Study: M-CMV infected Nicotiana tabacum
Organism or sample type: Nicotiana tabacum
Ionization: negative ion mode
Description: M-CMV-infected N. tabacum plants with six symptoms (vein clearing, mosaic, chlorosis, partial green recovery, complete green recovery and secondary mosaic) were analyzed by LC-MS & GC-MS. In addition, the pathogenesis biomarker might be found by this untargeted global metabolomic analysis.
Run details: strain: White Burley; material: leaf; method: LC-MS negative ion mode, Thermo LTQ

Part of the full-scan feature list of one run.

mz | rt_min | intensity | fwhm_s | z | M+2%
927.9 | 5.87 | 2.1e3 | 2 | - | -
479.3 | 5.87 | 1.8e3 | 6 | - | -
491.5 | 5.87 | 1.7e3 | 4 | - | -
463.6 | 5.87 | 1.6e3 | 7 | - | -
309.4 | 5.88 | 4.4e3 | 4 | - | -
695.7 | 5.88 | 3.4e3 | 11 | - | -
607.5 | 5.88 | 3.4e3 | 5 | - | -
890.7 | 5.88 | 2.9e3 | 5 | - | -
670.7 | 5.88 | 2.8e3 | 2 | - | -
394.3 | 5.88 | 1.5e3 | 4 | - | -
508.8 | 5.88 | 1.4e3 | 3 | - | -
883.4 | 5.88 | 4.1e3 | 4 | - | -
326.9 | 5.88 | 2.8e3 | 3 | - | -
608.8 | 5.88 | 2.6e3 | 8 | - | -
429.1 | 5.88 | 2.3e3 | 7 | - | -
775.8 | 5.89 | 4.9e3 | 10 | - | -
474.8 | 5.89 | 3.9e3 | 4 | - | -
683.7 | 5.89 | 3.4e3 | 4 | - | -
495.7 | 5.89 | 3.1e3 | 3 | - | -
696.7 | 5.89 | 3.0e3 | 4 | - | -
782.7 | 5.89 | 2.6e3 | 11 | - | -
877.5 | 5.89 | 2.6e3 | 2 | - | -
626.9 | 5.89 | 2.2e3 | 2 | - | -
478.6 | 5.89 | 2.1e3 | 12 | - | -
412.6 | 5.89 | 1.9e3 | 14 | - | -
853.7 | 5.89 | 1.8e3 | 6 | - | -
108.0 | 5.89 | 1.6e3 | 7 | - | -
796.4 | 5.89 | 1.6e3 | 5 | - | -
932.3 | 5.89 | 1.4e3 | 2 | - | -
337.5 | 5.89 | 1.3e3 | 6 | - | -
746.7 | 5.89 | 1.3e3 | 5 | - | -
739.7 | 5.89 | 1.2e3 | 10 | - | -
789.0 | 5.90 | 5.8e3 | 4 | - | -
578.7 | 5.90 | 4.4e3 | 15 | - | -
464.6 | 5.90 | 4.0e3 | 11 | - | -
280.8 | 5.90 | 4.0e3 | 8 | - | -
679.1 | 5.90 | 3.2e3 | 2 | - | -
693.9 | 5.90 | 3.0e3 | 4 | - | -
594.8 | 5.90 | 2.5e3 | 7 | - | -
686.0 | 5.90 | 2.5e3 | 7 | - | -
600.1 | 5.90 | 2.4e3 | 3 | - | -
810.2 | 5.90 | 2.2e3 | 3 | - | -
787.7 | 5.90 | 1.9e3 | 4 | - | -
539.6 | 5.90 | 1.8e3 | 10 | - | -
680.9 | 5.91 | 5.6e3 | 14 | - | -
829.5 | 5.91 | 3.5e3 | 14 | - | -
693.1 | 5.91 | 2.9e3 | 4 | - | -
696.2 | 5.91 | 2.1e3 | 4 | - | -
824.5 | 5.91 | 1.3e3 | 3 | - | -
893.4 | 5.91 | 1.3e3 | 4 | - | -
911.4 | 5.91 | 1.2e3 | 3 | - | -
595.6 | 5.92 | 4.6e3 | 7 | - | -
439.7 | 5.92 | 1.3e3 | 4 | - | -
193.1 | 5.92 | 9.8e2 | 7 | - | -
556.3 | 5.92 | 6.3e3 | 2 | - | -
888.4 | 5.92 | 4.8e3 | 8 | - | -
890.3 | 5.92 | 3.2e3 | 7 | - | -
554.8 | 5.92 | 2.9e3 | 2 | - | -
507.8 | 5.92 | 2.9e3 | 14 | - | -
749.8 | 5.92 | 2.5e3 | 11 | - | -
814.6 | 5.92 | 2.1e3 | 4 | - | -
298.5 | 5.92 | 1.7e3 | 19 | - | -
338.5 | 5.92 | 1.7e3 | 7 | - | -
917.9 | 5.92 | 1.5e3 | 4 | - | -
493.5 | 5.92 | 1.4e3 | 6 | - | -
353.1 | 5.93 | 5.8e3 | 19 | - | -
327.2 | 5.93 | 3.4e3 | 3 | - | -
370.8 | 5.93 | 3.4e3 | 3 | - | -
597.5 | 5.93 | 2.5e3 | 16 | - | -
225.2 | 5.93 | 2.2e3 | 4 | - | -
489.5 | 5.93 | 2.1e3 | 7 | - | -
340.6 | 5.93 | 1.3e3 | 6 | - | -
372.6 | 5.94 | 5.2e3 | 3 | - | -
578.2 | 5.94 | 2.7e3 | 4 | - | -
689.9 | 5.94 | 2.6e3 | 4 | - | -
369.5 | 5.94 | 2.6e3 | 7 | - | -
671.0 | 5.94 | 2.1e3 | 5 | - | -
626.5 | 5.94 | 1.7e3 | 5 | - | -
905.9 | 5.94 | 1.3e3 | 3 | - | -
313.3 | 5.94 | 3.0e3 | 4 | - | -
656.6 | 5.94 | 3.0e3 | 13 | - | -
653.6 | 5.94 | 2.8e3 | 4 | - | -
395.3 | 5.94 | 2.7e3 | 2 | - | -
223.2 | 5.94 | 2.1e3 | 4 | - | -
407.8 | 5.95 | 3.4e3 | 7 | - | -
494.6 | 5.95 | 3.3e3 | 5 | - | -
643.8 | 5.95 | 3.2e3 | 7 | - | -
393.9 | 5.95 | 2.1e3 | 9 | - | -
917.0 | 5.95 | 2.0e3 | 4 | - | -
711.8 | 5.95 | 2.0e3 | 5 | - | -
330.2 | 5.95 | 1.8e3 | 8 | - | -
421.7 | 5.95 | 1.6e3 | 9 | - | -
220.3 | 5.95 | 1.4e3 | 5 | - | -
424.7 | 5.95 | 1.3e3 | 7 | - | -
188.1 | 5.95 | 1.2e3 | 5 | - | -
731.0 | 5.96 | 2.7e3 | 3 | - | -
630.7 | 5.96 | 2.0e3 | 12 | - | -
896.3 | 5.96 | 1.5e3 | 12 | - | -
434.7 | 5.96 | 1.0e3 | 3 | - | -
709.6 | 5.97 | 5.3e3 | 15 | - | -
